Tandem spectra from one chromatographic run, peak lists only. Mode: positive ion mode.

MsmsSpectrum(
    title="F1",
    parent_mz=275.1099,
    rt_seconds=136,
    mz_array=[275.110, 258.182, 257.247, 172.049, 171.036, 161.110, 159.103, 105.017, 104.069, 97.067],
    intensity_array=[100.0, 13.9, 28.3, 12.3, 13.5, 16.0, 13.1, 12.9, 14.8, 13.3]
)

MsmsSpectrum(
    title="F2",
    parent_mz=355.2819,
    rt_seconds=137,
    mz_array=[355.284, 331.086, 236.143, 224.978, 223.089, 197.078, 193.085, 183.095, 139.091, 125.099],
    intensity_array=[100.0, 30.6, 52.1, 30.1, 35.7, 38.8, 32.2, 51.5, 29.1, 37.7]
)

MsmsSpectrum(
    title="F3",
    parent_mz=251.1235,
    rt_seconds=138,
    mz_array=[251.125, 249.158, 219.124, 217.192, 207.124, 187.128, 144.967, 131.074, 105.067, 95.050],
    intensity_array=[100.0, 16.4, 15.9, 16.1, 16.7, 19.3, 15.3, 17.7, 15.6, 16.9]
)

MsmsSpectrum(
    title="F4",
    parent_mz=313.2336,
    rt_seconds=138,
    mz_array=[313.232, 311.240, 255.239, 253.226, 186.074, 155.103, 149.062, 139.075, 114.096, 91.050],
    intensity_array=[100.0, 34.5, 32.3, 30.1, 30.1, 30.1, 31.4, 32.3, 28.8, 28.0]
)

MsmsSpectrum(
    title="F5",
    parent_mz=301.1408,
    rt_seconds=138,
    mz_array=[301.145, 299.174, 283.178, 273.118, 242.042, 240.236, 211.088, 174.108, 168.937, 147.115],
    intensity_array=[100.0, 33.3, 42.7, 38.7, 36.8, 38.2, 39.2, 36.3, 29.4, 29.4]
)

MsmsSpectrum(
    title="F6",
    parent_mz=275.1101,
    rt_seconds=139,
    mz_array=[275.109, 271.924, 258.118, 254.094, 247.063, 239.128, 200.072, 159.075, 102.013, 81.070],
    intensity_array=[100.0, 14.9, 13.8, 14.3, 14.1, 18.7, 14.7, 14.3, 14.7, 13.6]
)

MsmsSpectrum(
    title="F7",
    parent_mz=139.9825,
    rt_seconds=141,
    mz_array=[139.983, 126.958, 121.970, 121.072, 121.027, 120.984, 116.973, 97.063, 95.087, 83.050],
    intensity_array=[100.0, 22.5, 26.1, 24.9, 34.8, 22.5, 53.0, 30.0, 21.3, 21.3]
)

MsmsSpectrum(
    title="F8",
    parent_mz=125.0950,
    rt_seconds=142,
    mz_array=[125.097, 108.087, 107.086, 91.051, 83.050, 81.010],
    intensity_array=[100.0, 13.3, 14.1, 9.1, 23.0, 18.8]
)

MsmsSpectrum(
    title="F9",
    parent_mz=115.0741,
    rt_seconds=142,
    mz_array=[115.074, 97.061, 88.975, 79.055, 75.026],
    intensity_array=[100.0, 100.0, 38.3, 46.1, 59.1]
)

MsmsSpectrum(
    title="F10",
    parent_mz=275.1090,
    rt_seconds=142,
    mz_array=[259.164, 257.244, 233.119, 233.033, 204.074, 199.133, 188.106, 184.124, 132.071, 111.077],
    intensity_array=[100.0, 75.3, 72.8, 92.6, 88.9, 80.3, 92.6, 91.4, 79.0, 80.3]
)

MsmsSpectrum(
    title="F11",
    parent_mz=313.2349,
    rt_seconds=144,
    mz_array=[313.235, 297.170, 231.060, 229.076, 226.094, 183.095, 181.084, 143.041, 133.085, 132.103],
    intensity_array=[100.0, 21.2, 24.7, 19.6, 19.1, 24.5, 19.9, 19.9, 18.8, 18.0]
)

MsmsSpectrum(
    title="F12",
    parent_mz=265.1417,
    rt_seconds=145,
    mz_array=[265.140, 249.149, 247.047, 244.109, 240.097, 235.096, 207.098, 166.060, 155.973, 139.107],
    intensity_array=[100.0, 40.6, 45.8, 38.7, 38.1, 36.8, 41.9, 35.5, 35.5, 38.1]
)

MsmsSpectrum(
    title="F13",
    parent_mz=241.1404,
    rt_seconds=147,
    mz_array=[225.151, 224.096, 223.153, 223.130, 211.016, 205.091, 183.104, 181.087, 152.077, 115.072],
    intensity_array=[100.0, 75.7, 60.7, 71.0, 61.7, 70.1, 64.5, 84.1, 62.6, 60.7]
)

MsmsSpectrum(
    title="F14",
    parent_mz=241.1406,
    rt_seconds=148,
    mz_array=[241.143, 225.147, 189.129, 183.097, 180.071, 141.084, 125.056, 105.070, 97.100, 95.087],
    intensity_array=[100.0, 46.9, 36.1, 37.1, 44.3, 33.0, 32.0, 33.5, 35.6, 32.0]
)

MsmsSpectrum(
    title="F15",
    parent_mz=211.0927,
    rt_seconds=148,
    mz_array=[211.095, 195.100, 193.091, 181.070, 167.072, 134.100, 125.056, 119.091, 109.071, 95.050],
    intensity_array=[100.0, 45.5, 33.8, 32.9, 50.2, 34.7, 33.8, 33.3, 37.1, 65.7]
)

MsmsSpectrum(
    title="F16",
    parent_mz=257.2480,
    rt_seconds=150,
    mz_array=[257.245, 183.106, 169.120, 165.091, 152.114, 141.090, 123.086, 111.079, 103.073, 89.059],
    intensity_array=[100.0, 43.8, 26.4, 31.0, 27.1, 31.8, 27.5, 32.2, 27.1, 28.7]
)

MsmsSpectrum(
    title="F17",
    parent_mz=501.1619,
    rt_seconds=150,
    mz_array=[501.155, 414.161, 342.112, 313.176, 299.151, 286.123, 255.067, 226.127, 223.092, 123.046],
    intensity_array=[100.0, 29.9, 25.1, 24.4, 29.5, 24.7, 24.0, 24.7, 29.2, 24.4]
)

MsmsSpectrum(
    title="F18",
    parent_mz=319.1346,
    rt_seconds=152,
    mz_array=[319.136, 303.139, 277.694, 218.077, 213.987, 200.109, 191.092, 151.103, 139.103, 117.017],
    intensity_array=[100.0, 20.9, 11.1, 11.0, 11.0, 11.3, 10.5, 11.0, 10.2, 10.4]
)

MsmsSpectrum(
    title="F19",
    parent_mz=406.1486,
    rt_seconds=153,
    mz_array=[406.143, 304.088, 303.087, 285.077, 223.100, 173.065, 165.055, 151.037, 123.042, 104.073],
    intensity_array=[20.6, 20.1, 100.0, 9.7, 8.1, 9.6, 9.5, 24.9, 9.2, 13.9]
)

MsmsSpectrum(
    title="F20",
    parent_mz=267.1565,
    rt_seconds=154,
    mz_array=[267.157, 257.091, 249.147, 249.112, 237.097, 214.115, 167.104, 145.103, 110.069, 83.086],
    intensity_array=[100.0, 11.9, 17.5, 28.6, 14.1, 11.2, 11.7, 11.1, 11.4, 13.6]
)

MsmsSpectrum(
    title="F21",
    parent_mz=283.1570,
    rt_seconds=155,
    mz_array=[267.147, 265.143, 241.999, 221.136, 184.105, 177.110, 133.085, 123.039, 116.109, 89.058],
    intensity_array=[35.3, 64.2, 34.8, 35.3, 51.3, 49.2, 48.8, 45.3, 36.8, 100.0]
)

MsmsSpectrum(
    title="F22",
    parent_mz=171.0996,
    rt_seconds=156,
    mz_array=[171.100, 155.041, 154.094, 153.090, 152.055, 143.106, 127.080, 125.094, 111.083, 109.102],
    intensity_array=[100.0, 17.5, 14.5, 15.7, 14.1, 14.7, 14.5, 22.4, 13.5, 21.8]
)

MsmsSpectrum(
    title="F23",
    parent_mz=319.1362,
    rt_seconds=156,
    mz_array=[319.136, 263.094, 261.130, 253.118, 238.092, 211.031, 209.084, 197.080, 181.099, 125.056],
    intensity_array=[100.0, 4.4, 15.1, 3.9, 4.1, 3.5, 7.2, 5.2, 3.3, 3.5]
)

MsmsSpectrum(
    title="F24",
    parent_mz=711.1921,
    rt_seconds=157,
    mz_array=[580.152, 579.156, 501.150, 291.086, 289.074, 251.050, 247.059, 229.050, 185.085, 139.036],
    intensity_array=[77.2, 72.0, 58.2, 74.1, 83.1, 59.3, 68.3, 100.0, 59.3, 85.2]
)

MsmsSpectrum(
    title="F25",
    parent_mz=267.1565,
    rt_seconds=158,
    mz_array=[267.157, 263.086, 250.150, 250.107, 249.145, 249.111, 247.094, 217.022, 207.127, 151.037],
    intensity_array=[100.0, 10.2, 13.5, 13.4, 13.2, 21.9, 16.1, 9.9, 10.6, 11.3]
)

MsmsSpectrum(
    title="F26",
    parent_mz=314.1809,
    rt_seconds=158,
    mz_array=[297.156, 295.158, 250.145, 249.102, 191.097, 133.086, 109.100, 107.084, 107.048, 103.037],
    intensity_array=[100.0, 21.1, 26.2, 22.4, 27.0, 27.2, 29.3, 32.8, 25.2, 42.0]
)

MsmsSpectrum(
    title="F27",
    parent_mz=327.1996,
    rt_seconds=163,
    mz_array=[327.199, 325.155, 283.200, 239.157, 183.103, 177.111, 149.093, 133.085, 107.049, 89.058],
    intensity_array=[100.0, 16.1, 12.6, 18.8, 13.4, 30.9, 21.3, 59.7, 16.4, 43.0]
)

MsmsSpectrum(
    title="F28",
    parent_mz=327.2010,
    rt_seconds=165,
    mz_array=[327.199, 325.158, 275.122, 258.144, 225.118, 177.112, 163.039, 133.085, 107.049, 89.059],
    intensity_array=[100.0, 31.4, 26.9, 19.4, 21.0, 23.2, 27.8, 48.5, 20.0, 36.2]
)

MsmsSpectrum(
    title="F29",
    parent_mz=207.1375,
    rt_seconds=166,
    mz_array=[207.135, 149.095, 147.117, 143.106, 138.073, 125.095, 123.094, 119.084, 117.069, 95.046],
    intensity_array=[100.0, 53.7, 29.2, 21.5, 21.8, 34.7, 22.4, 26.7, 27.0, 28.2]
)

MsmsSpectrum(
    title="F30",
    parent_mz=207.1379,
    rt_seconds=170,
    mz_array=[207.135, 189.123, 188.106, 187.098, 180.079, 149.096, 135.116, 123.078, 107.053, 95.084],
    intensity_array=[54.1, 29.9, 32.3, 25.4, 34.0, 100.0, 31.6, 32.8, 27.5, 43.9]
)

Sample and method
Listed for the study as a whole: Homo sapiens, environmental samples
Instrument: maXis
Preparation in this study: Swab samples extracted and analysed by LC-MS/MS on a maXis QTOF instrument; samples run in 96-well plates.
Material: house wall surface
Study: Amazon skin and environmental samples
